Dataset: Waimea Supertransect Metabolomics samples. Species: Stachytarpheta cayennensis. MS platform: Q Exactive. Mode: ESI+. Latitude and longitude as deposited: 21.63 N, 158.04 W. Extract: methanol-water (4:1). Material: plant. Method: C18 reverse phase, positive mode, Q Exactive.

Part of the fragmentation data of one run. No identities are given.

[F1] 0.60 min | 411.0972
411.0947: 1921, 305.0712: 6084, 275.0608: 6826, 263.0609: 2915, 249.0450: 1705, 245.0503: 10000, 221.0504: 1331, 185.0296: 2145, 173.0293: 1899, 155.0187: 6899

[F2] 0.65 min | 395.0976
395.0949: 7896, 275.0247: 7939, 180.0736: 8076, 179.0701: 5752, 169.0346: 10000, 157.0346: 6191, 148.0473: 5454, 147.0438: 5186, 138.0630: 8159, 137.0597: 8408

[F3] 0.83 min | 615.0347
423.0080: 5317, 404.9975: 8423, 248.9915: 8511, 223.0123: 2878, 205.0019: 8193, 186.9913: 5762, 161.0120: 3669, 143.0015: 10000, 124.9911: 6929, 98.9757: 4041

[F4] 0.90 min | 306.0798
306.0788: 1901, 174.0385: 10000, 144.0476: 2634

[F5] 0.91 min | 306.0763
306.0791: 1913, 174.0385: 10000, 144.0476: 4419, 126.0374: 532, 85.0288: 538

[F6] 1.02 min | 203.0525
203.0525: 10000, 159.1208: 594, 147.1168: 627, 143.9969: 562, 131.0182: 704, 128.9508: 637, 119.0856: 535, 113.9638: 786, 95.0860: 545, 84.9602: 1169

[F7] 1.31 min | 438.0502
319.9826: 5762, 290.0446: 3557, 259.9972: 2937, 245.9811: 2886, 220.0025: 10000, 219.9680: 2637, 203.0000: 3726, 194.0235: 3250, 176.0130: 2656, 90.9482: 3875

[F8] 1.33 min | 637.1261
445.0649: 9722, 369.0471: 10000, 311.0411: 9507, 307.0459: 2556, 293.0308: 6621, 271.0099: 7202, 252.9996: 4907, 223.0617: 6064, 181.0151: 1790, 154.9627: 2432

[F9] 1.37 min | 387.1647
387.1627: 10000, 313.1258: 1521, 207.0994: 538, 207.0655: 497, 203.0526: 4275, 193.0492: 775, 189.0550: 447, 175.0384: 764, 147.0442: 1271, 119.0495: 610

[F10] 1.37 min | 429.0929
237.0345: 10000, 237.0000: 911, 229.1011: 682, 191.0291: 1023, 175.0341: 804, 161.0185: 5366, 147.0392: 1115, 132.9873: 432, 118.9719: 607

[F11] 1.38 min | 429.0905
267.0837: 479, 237.0344: 10000, 237.0001: 891, 229.1014: 656, 191.0289: 1112, 175.0339: 721, 161.0185: 4961, 147.0393: 1272, 132.9871: 521, 118.9719: 551

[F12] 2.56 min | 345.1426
345.1430: 10000, 327.1312: 1226, 163.0602: 3733, 137.0598: 220

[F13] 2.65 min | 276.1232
276.1227: 10000, 190.0862: 9165, 186.9679: 488, 174.9688: 3977, 167.9738: 454, 158.0601: 651, 144.9583: 509, 132.9583: 885, 113.9638: 641, 87.0446: 3679

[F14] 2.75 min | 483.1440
483.1464: 10000, 465.2097: 1290, 195.0652: 768, 177.0549: 1539, 149.0594: 674, 147.0446: 2006, 99.0447: 487, 85.0289: 717

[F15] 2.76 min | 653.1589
607.1541: 2396, 469.1017: 1780, 321.0487: 3665, 279.0383: 5249, 261.0278: 10000, 237.0280: 1647, 219.0174: 5332, 185.0119: 1619, 158.9963: 2800, 98.9755: 1340

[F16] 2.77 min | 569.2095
209.0806: 10000, 195.0649: 3040, 191.0700: 5278, 177.0547: 5312, 159.0441: 864, 149.0596: 1576, 85.0290: 612

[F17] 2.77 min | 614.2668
209.0807: 10000, 207.0653: 527, 195.0649: 1451, 191.0704: 760, 177.0548: 1974, 149.0599: 547, 145.0497: 427, 127.0392: 451, 85.0289: 1052

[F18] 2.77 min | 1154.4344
209.0807: 10000, 195.0653: 1414, 191.0703: 2615, 177.0545: 2069, 149.0595: 588

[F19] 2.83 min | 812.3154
209.0806: 10000, 195.0650: 1484, 191.0701: 1589, 177.0545: 2830, 149.0596: 807

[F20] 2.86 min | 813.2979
227.0908: 460, 210.0839: 1786, 209.0807: 10000, 195.0651: 1626, 191.0702: 2981, 178.0581: 445, 177.0546: 3735, 159.0447: 487, 149.0597: 1078

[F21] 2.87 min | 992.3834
209.0807: 10000, 195.0651: 1216, 191.0702: 1477, 177.0546: 2090, 149.0596: 643

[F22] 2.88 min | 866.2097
410.0296: 6299, 322.0136: 1877, 307.9974: 6680, 275.9930: 1259, 263.9712: 3208, 235.9762: 1238, 209.0807: 10000, 195.0656: 1350, 191.0700: 3098, 177.0542: 1771

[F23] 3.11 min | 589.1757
557.1708: 1106, 447.4501: 1001, 427.1603: 2646, 413.2080: 3957, 413.1387: 10000, 412.2017: 1395, 411.2001: 1219, 361.0902: 2909, 251.0895: 1263, 217.0477: 2371

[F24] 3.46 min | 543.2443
543.2401: 5244, 499.2514: 1133, 367.1357: 679, 289.0526: 10000, 287.0372: 690, 279.1935: 489, 277.1776: 3799, 245.0639: 747, 203.0530: 892, 137.0596: 764

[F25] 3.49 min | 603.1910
603.1934: 10000, 441.2448: 388, 441.1548: 406, 425.2500: 4833, 423.2348: 1410, 379.1001: 1400, 361.0893: 3172, 319.0817: 456, 217.0473: 1066, 195.0652: 1090

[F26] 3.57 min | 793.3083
793.3033: 2113, 521.5862: 671, 415.1383: 2267, 397.3620: 656, 233.0796: 878, 181.0495: 10000, 172.0107: 527, 167.0702: 815, 163.0753: 827, 107.0859: 628

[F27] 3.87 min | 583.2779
583.2721: 10000, 423.2348: 661, 407.2402: 3372, 405.2246: 3821, 203.0525: 746, 201.0375: 709, 178.0580: 1821, 177.0546: 3579, 146.0319: 496, 145.0284: 1383

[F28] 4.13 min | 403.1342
341.1333: 1882, 287.0861: 921, 243.0966: 894, 229.0809: 10000, 215.1014: 432, 175.0340: 462, 164.0786: 848, 163.0750: 721, 161.0184: 3723, 147.0390: 506

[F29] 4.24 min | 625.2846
625.2849: 10000, 433.2194: 874, 431.2036: 1232, 399.1974: 854, 229.0317: 904, 204.1837: 937, 147.1172: 806, 119.0863: 825, 107.0859: 1035, 93.0705: 914

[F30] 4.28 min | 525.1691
525.1712: 10000, 481.2092: 1829, 439.1997: 6650, 421.1895: 2773, 277.1469: 2605, 275.1320: 2015, 267.1267: 2866, 249.1160: 3489, 225.1160: 2227, 219.0174: 1251

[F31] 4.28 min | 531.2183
531.2184: 974, 487.2274: 4402, 445.2168: 10000, 405.2244: 4141, 283.1644: 894, 104.9926: 2272

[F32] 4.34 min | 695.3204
695.3221: 8481, 469.2057: 1366, 467.1883: 912, 345.0279: 1737, 327.0177: 1903, 272.0630: 1138, 271.0597: 10000, 249.1105: 555, 163.1119: 422

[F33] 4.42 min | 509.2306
509.2364: 10000, 491.2240: 1639, 465.2436: 4800, 447.2342: 1671, 423.2351: 806, 310.3412: 673, 301.0708: 737, 289.0538: 787, 245.0628: 791, 81.0706: 863

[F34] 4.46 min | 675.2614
675.2579: 10000, 660.2365: 342, 657.2565: 868, 645.2423: 178, 644.2460: 1177, 643.2425: 860, 616.2090: 331, 588.3457: 175, 511.1925: 217, 497.1798: 1057

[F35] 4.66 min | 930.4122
421.1527: 580, 329.1749: 902, 259.0963: 10000, 233.1176: 1009, 215.1054: 599, 215.0704: 3044, 213.0910: 706, 189.0913: 1265, 163.0389: 753, 97.0653: 1637

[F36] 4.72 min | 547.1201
262.0808: 8613, 244.0718: 737, 231.0639: 1709, 230.0755: 734, 230.0547: 10000, 213.0513: 970, 202.0598: 5894, 201.0524: 2878, 199.0374: 1436, 198.0288: 5288

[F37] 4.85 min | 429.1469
397.1278: 2622, 365.1021: 2302, 221.0807: 3298, 217.0469: 1580, 193.0862: 592, 191.0701: 10000, 190.0623: 3043, 189.0546: 3210, 161.0597: 804, 159.0439: 3644

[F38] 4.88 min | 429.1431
397.1277: 3197, 365.1020: 2469, 249.0735: 826, 221.0804: 3166, 217.0466: 1996, 191.0701: 10000, 190.0625: 3197, 189.0545: 3010, 175.0389: 735, 159.0438: 3517

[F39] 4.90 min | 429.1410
429.1361: 10000, 397.1284: 1421, 365.1020: 1438, 221.0805: 2286, 217.0478: 1091, 191.0701: 6504, 190.0623: 2037, 189.0545: 1910, 161.0597: 484, 159.0441: 1887

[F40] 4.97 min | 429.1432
397.1278: 4277, 365.1015: 2865, 249.0729: 1088, 221.0798: 2996, 217.0467: 3034, 191.0702: 10000, 190.0624: 3236, 189.0544: 3198, 161.0600: 737, 159.0438: 3231

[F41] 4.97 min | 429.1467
397.1258: 10000, 369.1304: 3504, 365.1004: 6554, 337.1038: 1666, 221.0804: 2565, 217.0479: 2000, 191.0702: 9450, 190.0625: 2310, 189.0540: 2894, 159.0439: 2704

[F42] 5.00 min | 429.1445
397.1259: 7832, 369.1319: 1744, 365.1002: 4843, 337.1047: 1364, 221.0806: 3665, 217.0470: 3853, 191.0700: 10000, 190.0623: 3191, 189.0544: 3685, 159.0439: 4264

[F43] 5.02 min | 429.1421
429.1364: 10000, 397.1270: 1683, 365.1010: 1190, 221.0807: 1508, 217.0467: 1538, 191.0701: 4912, 190.0627: 1746, 189.0546: 1443, 161.0592: 371, 159.0441: 1375

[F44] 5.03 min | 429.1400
429.1364: 10000, 397.1301: 1158, 365.1024: 830, 347.0898: 386, 221.0802: 1479, 217.0474: 1279, 191.0703: 4724, 190.0620: 1343, 189.0549: 1317, 159.0439: 1509

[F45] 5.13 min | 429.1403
429.1360: 10000, 397.1282: 1204, 365.0997: 905, 249.0731: 428, 221.0807: 1232, 217.0476: 1520, 191.0703: 4250, 190.0624: 1069, 189.0542: 1239, 159.0439: 1339

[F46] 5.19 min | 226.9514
209.0807: 909, 195.0654: 1667, 177.0545: 2087, 158.9641: 834, 149.0597: 1675, 135.0441: 592, 121.0650: 735, 90.9771: 10000, 84.9602: 491

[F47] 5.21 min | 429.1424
429.1361: 10000, 397.1288: 1177, 365.1017: 1410, 249.0742: 443, 221.0805: 1823, 217.0467: 1160, 191.0701: 4111, 190.0623: 1493, 189.0541: 1392, 159.0443: 1519

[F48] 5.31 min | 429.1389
429.1360: 10000, 397.1285: 715, 365.1013: 794, 249.0726: 404, 221.0804: 1261, 217.0476: 1298, 191.0702: 3369, 190.0626: 801, 189.0549: 1170, 159.0444: 1073

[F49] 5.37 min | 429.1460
397.1277: 2371, 365.1005: 2429, 249.0734: 607, 221.0808: 2782, 217.0465: 1881, 191.0701: 10000, 190.0621: 2742, 189.0544: 2104, 161.0592: 658, 159.0441: 2849

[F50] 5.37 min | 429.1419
429.1363: 10000, 397.1284: 1366, 365.1018: 902, 249.0732: 471, 221.0808: 1029, 217.0466: 1262, 191.0702: 4600, 190.0617: 923, 189.0542: 1593, 159.0439: 1888

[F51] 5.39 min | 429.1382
429.1363: 10000, 397.1254: 298, 365.1007: 472, 249.0732: 370, 221.0802: 498, 217.0473: 1423, 191.0700: 2722, 190.0626: 461, 189.0541: 731, 159.0441: 529

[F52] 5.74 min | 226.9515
209.0808: 905, 195.0651: 1031, 177.0545: 1768, 158.9639: 872, 149.0598: 1298, 121.0651: 506, 90.9771: 10000

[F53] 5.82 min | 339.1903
339.1902: 10000, 321.1786: 1904, 310.2440: 767, 95.0856: 549

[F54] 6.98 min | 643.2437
643.2479: 7505, 615.2433: 573, 611.2090: 613, 583.2190: 10000, 555.2269: 2778, 496.1712: 1087, 469.1873: 595, 468.1798: 568, 467.1716: 762, 441.1940: 1483

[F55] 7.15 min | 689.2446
689.2443: 1033, 657.2144: 2598, 630.2262: 1658, 629.2216: 2493, 602.2358: 2054, 571.2194: 10000, 543.2217: 2024, 539.1916: 1320, 527.1559: 1008, 483.1648: 1377

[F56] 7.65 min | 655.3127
655.3125: 10000, 595.2878: 1202, 549.2435: 743, 521.2502: 1114, 494.8406: 495, 258.7428: 502, 126.1628: 480

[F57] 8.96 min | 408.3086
266.1725: 2362, 250.1774: 10000, 221.1744: 1898, 206.1511: 1473, 192.1357: 1478, 178.1207: 1774, 164.1042: 1479, 150.0889: 1802, 94.0268: 3506, 81.0191: 8306

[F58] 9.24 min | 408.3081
266.1722: 2084, 250.1773: 10000, 221.1755: 2400, 206.1521: 1274, 192.1361: 1519, 178.1205: 2109, 164.1049: 1625, 150.0891: 1364, 94.0268: 3347, 81.0191: 8223

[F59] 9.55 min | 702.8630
362.9253: 1326, 226.9514: 10000, 158.9640: 6387, 90.9771: 5513

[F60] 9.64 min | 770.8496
430.9129: 683, 362.9261: 1383, 226.9513: 10000, 158.9640: 5874, 90.9771: 4583

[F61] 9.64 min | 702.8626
362.9265: 1355, 226.9513: 10000, 158.9640: 5859, 90.9771: 4470

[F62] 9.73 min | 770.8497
430.9126: 743, 362.9258: 1840, 294.9390: 431, 226.9513: 10000, 158.9640: 6304, 90.9771: 4805

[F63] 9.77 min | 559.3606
559.3601: 10000, 311.2583: 452, 305.1357: 884, 249.1100: 1191, 226.9524: 904, 218.9192: 1059, 158.9649: 536, 90.9770: 1179, 82.9454: 867

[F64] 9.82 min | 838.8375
430.9140: 1152, 362.9265: 1959, 294.9397: 469, 226.9513: 10000, 158.9640: 5859, 90.9771: 4392

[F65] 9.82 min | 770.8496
430.9144: 536, 362.9244: 1499, 226.9512: 10000, 158.9640: 6162, 90.9771: 5000

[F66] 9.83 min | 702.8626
362.9261: 1411, 226.9513: 10000, 158.9640: 6172, 90.9771: 4890

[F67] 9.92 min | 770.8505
430.9125: 598, 362.9263: 1475, 226.9513: 10000, 158.9640: 6216, 90.9771: 4377

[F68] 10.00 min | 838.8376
430.9132: 1005, 362.9262: 1642, 226.9512: 10000, 158.9639: 5649, 90.9770: 4480

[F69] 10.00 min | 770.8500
430.9124: 523, 362.9259: 1541, 226.9512: 10000, 158.9640: 6348, 90.9771: 5010

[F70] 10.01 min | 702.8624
362.9258: 1357, 294.9397: 452, 226.9513: 10000, 158.9640: 6060, 90.9771: 4241

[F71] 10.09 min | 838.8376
430.9141: 866, 362.9254: 2030, 226.9513: 10000, 158.9640: 6387, 90.9771: 4426

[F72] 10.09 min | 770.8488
430.9141: 609, 362.9255: 1381, 294.9393: 406, 226.9513: 10000, 158.9640: 6284, 90.9771: 4753

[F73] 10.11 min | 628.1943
371.1008: 2249, 359.0283: 2091, 355.0695: 10000, 299.0612: 3708, 285.0094: 5908, 281.0507: 1041, 268.9779: 1558, 225.0428: 2686, 223.0634: 5034, 91.0578: 3120

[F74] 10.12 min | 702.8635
362.9267: 1357, 226.9513: 10000, 158.9640: 5898, 90.9771: 4683

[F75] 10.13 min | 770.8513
430.9129: 536, 362.9270: 1294, 226.9514: 10000, 158.9641: 5679, 90.9771: 4917

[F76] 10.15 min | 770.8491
430.9119: 755, 362.9261: 1414, 226.9512: 10000, 158.9639: 6177, 90.9771: 5142

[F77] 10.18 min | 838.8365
430.9143: 1008, 362.9254: 2013, 226.9513: 10000, 158.9640: 5840, 90.9771: 4521

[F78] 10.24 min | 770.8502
430.9117: 574, 362.9264: 1459, 226.9513: 10000, 158.9640: 6538, 90.9771: 4812

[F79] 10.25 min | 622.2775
622.2785: 10000, 607.2520: 1038, 594.2805: 767, 563.2621: 2927, 562.2541: 2427, 535.2336: 2913, 503.2068: 1937, 477.2278: 1083, 476.2222: 1716, 475.2124: 3887

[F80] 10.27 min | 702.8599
362.9259: 1509, 226.9513: 10000, 158.9640: 5669, 90.9771: 5088

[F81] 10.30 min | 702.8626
362.9262: 1169, 226.9513: 10000, 158.9640: 6235, 90.9771: 4741

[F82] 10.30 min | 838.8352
430.9159: 1273, 362.9263: 2091, 294.9377: 402, 226.9514: 10000, 158.9641: 5840, 90.9771: 4478

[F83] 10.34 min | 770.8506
430.9153: 579, 362.9259: 1415, 226.9512: 10000, 158.9640: 5874, 90.9771: 4861

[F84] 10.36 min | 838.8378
430.9148: 1097, 362.9254: 2306, 226.9513: 10000, 158.9640: 5859, 90.9771: 4612

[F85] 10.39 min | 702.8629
362.9256: 1205, 226.9513: 10000, 158.9640: 6519, 90.9771: 4854

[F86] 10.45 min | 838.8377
430.9136: 1052, 362.9253: 1814, 226.9512: 10000, 158.9639: 6221, 90.9771: 4128

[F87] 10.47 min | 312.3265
312.3267: 10000, 239.1488: 393, 236.7332: 276, 220.7590: 257, 158.9640: 522, 144.0846: 290, 107.9676: 1150, 102.0918: 636, 90.9774: 709, 88.0766: 731

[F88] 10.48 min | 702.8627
362.9255: 1447, 226.9513: 10000, 158.9640: 6401, 90.9771: 4824

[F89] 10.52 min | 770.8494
362.9255: 1552, 226.9513: 10000, 158.9640: 6191, 90.9771: 4780

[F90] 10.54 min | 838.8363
430.9139: 940, 362.9250: 1879, 294.9384: 419, 226.9513: 10000, 158.9640: 5186, 90.9771: 4031

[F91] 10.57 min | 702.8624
362.9259: 1302, 226.9513: 10000, 158.9640: 5679, 90.9771: 4421

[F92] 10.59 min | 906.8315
847.2093: 568, 430.9134: 1021, 362.9251: 1655, 310.2015: 650, 226.9513: 10000, 176.1896: 507, 171.0931: 497, 158.9639: 6504, 90.9770: 4282, 89.0601: 815

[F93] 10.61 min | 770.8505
430.9137: 461, 362.9265: 1403, 226.9513: 10000, 158.9640: 6050, 90.9771: 4282

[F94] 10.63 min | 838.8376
430.9125: 1152, 362.9267: 2046, 226.9513: 10000, 158.9640: 6406, 90.9772: 4316

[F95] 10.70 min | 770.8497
430.9137: 419, 362.9261: 1448, 226.9512: 10000, 158.9639: 6206, 90.9771: 4631

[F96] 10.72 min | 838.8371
430.9120: 1142, 362.9252: 1606, 226.9512: 10000, 226.9286: 474, 158.9639: 6436, 90.9771: 4116

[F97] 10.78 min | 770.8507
430.9144: 536, 362.9252: 1447, 226.9514: 10000, 158.9641: 6313, 90.9771: 5015

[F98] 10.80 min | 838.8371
430.9127: 1179, 362.9255: 1678, 310.1757: 441, 226.9514: 10000, 158.9640: 6621, 90.9772: 3921

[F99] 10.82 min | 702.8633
362.9263: 1310, 226.9513: 10000, 158.9639: 5732, 90.9771: 4492

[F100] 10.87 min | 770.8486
430.9126: 665, 362.9250: 1851, 226.9512: 10000, 226.9285: 495, 158.9639: 6245, 90.9771: 4421

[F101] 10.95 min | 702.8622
430.9120: 459, 362.9256: 1273, 226.9512: 10000, 158.9640: 6748, 90.9771: 4883

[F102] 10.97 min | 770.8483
362.9265: 1652, 226.9512: 10000, 158.9639: 7153, 90.9771: 5054

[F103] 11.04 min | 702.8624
362.9262: 911, 226.9512: 10000, 158.9639: 5317, 90.9771: 4958

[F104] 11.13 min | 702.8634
362.9249: 1396, 226.9512: 10000, 158.9640: 6270, 90.9771: 4485

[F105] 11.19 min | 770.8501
362.9270: 925, 226.9513: 10000, 226.9287: 496, 158.9640: 6187, 90.9771: 4436

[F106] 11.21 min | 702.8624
362.9246: 1497, 226.9513: 10000, 158.9641: 6597, 90.9771: 5181

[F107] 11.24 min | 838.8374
430.9127: 1185, 377.7495: 416, 362.9266: 1580, 310.1865: 467, 294.9388: 421, 226.9512: 10000, 158.9638: 6025, 90.9770: 4121

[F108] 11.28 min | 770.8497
362.9271: 1472, 226.9512: 10000, 158.9640: 6548, 90.9771: 4670

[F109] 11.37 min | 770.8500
362.9276: 1197, 294.9396: 478, 226.9513: 10000, 158.9640: 6128, 90.9771: 5635

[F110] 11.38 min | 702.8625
362.9261: 1270, 226.9512: 10000, 158.9640: 6089, 90.9771: 5044

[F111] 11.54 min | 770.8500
430.9128: 533, 362.9251: 1605, 226.9512: 10000, 158.9640: 6260, 90.9771: 4751

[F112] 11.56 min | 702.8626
362.9258: 1479, 226.9512: 10000, 158.9640: 6616, 90.9771: 5391

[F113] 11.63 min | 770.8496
430.9118: 477, 362.9259: 1406, 226.9512: 10000, 158.9639: 5825, 90.9771: 4729

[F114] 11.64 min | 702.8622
362.9258: 1339, 226.9512: 10000, 158.9639: 6333, 90.9771: 5049

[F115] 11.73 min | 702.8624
362.9257: 1565, 226.9512: 10000, 158.9640: 6074, 90.9771: 5137

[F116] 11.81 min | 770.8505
430.9139: 516, 362.9260: 1395, 294.9391: 417, 226.9513: 10000, 158.9640: 5581, 90.9771: 4871

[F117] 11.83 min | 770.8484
430.9133: 623, 362.9258: 1239, 226.9512: 10000, 158.9639: 6362, 90.9771: 5010

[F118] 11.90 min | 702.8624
362.9261: 1569, 226.9513: 10000, 158.9640: 6934, 90.9771: 5439
